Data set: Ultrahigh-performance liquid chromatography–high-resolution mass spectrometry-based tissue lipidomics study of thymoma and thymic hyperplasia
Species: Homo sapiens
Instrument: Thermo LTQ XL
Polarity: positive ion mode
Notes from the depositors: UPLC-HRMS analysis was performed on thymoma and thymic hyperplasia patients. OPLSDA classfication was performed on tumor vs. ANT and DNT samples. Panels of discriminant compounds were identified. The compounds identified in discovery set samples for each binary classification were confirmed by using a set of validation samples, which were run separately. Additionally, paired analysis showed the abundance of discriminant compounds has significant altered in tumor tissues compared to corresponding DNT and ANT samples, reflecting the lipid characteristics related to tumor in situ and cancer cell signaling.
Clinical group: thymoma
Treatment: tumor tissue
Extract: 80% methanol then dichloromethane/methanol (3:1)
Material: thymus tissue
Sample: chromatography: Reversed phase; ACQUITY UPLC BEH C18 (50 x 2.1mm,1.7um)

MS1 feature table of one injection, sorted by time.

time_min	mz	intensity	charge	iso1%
3.88	812.543	2.3e4	1	42
3.88	886.558	1.6e4	1	52
3.90	836.542	2.0e4	1	63
3.90	838.559	1.5e4	1	48
3.90	384.335	1.2e4	-	-
3.91	174.160	9.4e4	-	-
3.91	304.300	3.2e4	-	-
3.91	661.527	1.7e4	1	28
3.95	384.356	1.6e4	1	26
3.95	429.415	1.4e4	1	18
3.97	429.395	1.2e4	1	28
3.97	431.351	1.0e4	-	-
4.04	788.544	7.5e4	1	31
4.07	132.102	9.5e4	-	-
4.07	358.368	2.8e4	-	-
4.07	384.337	1.3e4	-	-
4.07	332.331	1.3e4	-	-
4.09	828.552	1.1e4	1	66
4.12	512.486	3.3e4	1	35
4.12	924.558	1.3e4	1	58
4.12	513.520	1.2e4	-	-
4.12	513.526	1.0e4	-	-
4.18	198.307	1.0e4	-	-
4.19	118.086	1.0e5	-	-
4.21	719.569	4.0e4	1	41
4.21	512.478	1.2e4	-	-
4.24	171.149	7.4e4	-	-
4.26	462.146	7.2e4	1	16
4.31	138.055	6.1e4	-	-
4.36	198.310	1.0e4	-	-
4.38	436.342	4.2e4	-	-
4.38	814.557	1.2e4	1	46
4.40	900.558	2.0e4	1	49
4.40	429.417	1.3e4	1	23
4.41	717.552	1.4e4	1	33
4.43	457.436	2.9e4	-	-
4.43	429.395	1.0e4	1	33
4.45	429.391	1.1e4	1	32
4.47	132.102	8.8e4	-	-
4.47	116.143	4.2e4	-	-
4.48	838.558	3.7e4	1	38
4.48	726.528	1.4e4	1	48
4.50	778.537	3.0e4	1	40
4.52	174.160	9.6e4	1	6
4.57	876.558	1.5e4	1	45
4.69	678.506	2.0e4	1	39
4.70	840.573	1.1e4	1	51
4.72	429.374	1.3e4	-	-
4.79	701.531	1.9e4	1	47
4.79	701.592	1.8e4	1	39
4.79	814.558	1.8e4	1	47
4.79	701.619	1.1e4	-	-
4.79	429.381	1.1e4	-	-
4.81	384.363	1.2e4	-	-
4.81	676.678	1.0e4	-	-
4.82	132.102	9.3e4	-	-
4.82	767.686	2.1e4	1	46
4.82	812.521	1.4e4	1	38
4.82	198.301	1.2e4	-	-
4.84	103.111	3.3e4	-	-
4.84	701.584	1.8e4	1	50
4.84	584.560	1.7e4	1	40
4.84	384.356	1.6e4	1	23
4.84	429.417	1.2e4	-	-
4.87	384.332	1.3e4	-	-
4.89	762.506	1.6e4	-	-
4.89	833.577	1.4e4	-	-
4.94	900.559	5.1e4	-	-
4.95	429.420	1.1e4	-	-
5.00	901.562	2.1e4	1	22
5.00	926.574	1.3e4	1	65
5.00	1170.746	1.3e4	1	49
5.02	443.394	1.2e4	-	-
5.02	273.254	1.1e4	-	-
5.04	742.537	1.6e4	1	37
5.05	774.564	7.3e4	1	31
5.05	728.522	3.6e4	1	42
5.05	675.675	2.4e4	-	-
5.05	840.589	2.1e4	1	44
5.05	594.485	1.9e4	1	26
5.05	540.497	1.8e4	1	32
5.05	780.517	1.3e4	1	47
5.05	734.568	1.3e4	1	56
5.08	200.174	1.7e4	-	-
5.08	428.390	1.5e4	-	-
5.08	788.556	1.1e4	-	-
5.08	116.081	1.0e4	-	-
5.10	250.956	8.3e4	-	-
5.10	412.378	2.2e4	-	-
5.10	858.589	2.1e4	-	-
5.10	356.352	1.9e4	-	-
5.10	336.326	1.8e4	-	-
5.10	429.392	1.3e4	-	-
5.12	259.966	3.4e4	-	-
5.12	384.337	2.2e4	-	-
5.12	355.368	1.9e4	-	-
5.12	283.019	1.5e4	-	-
5.12	409.017	1.2e4	-	-
5.12	428.337	1.1e4	-	-
5.12	487.039	1.1e4	-	-
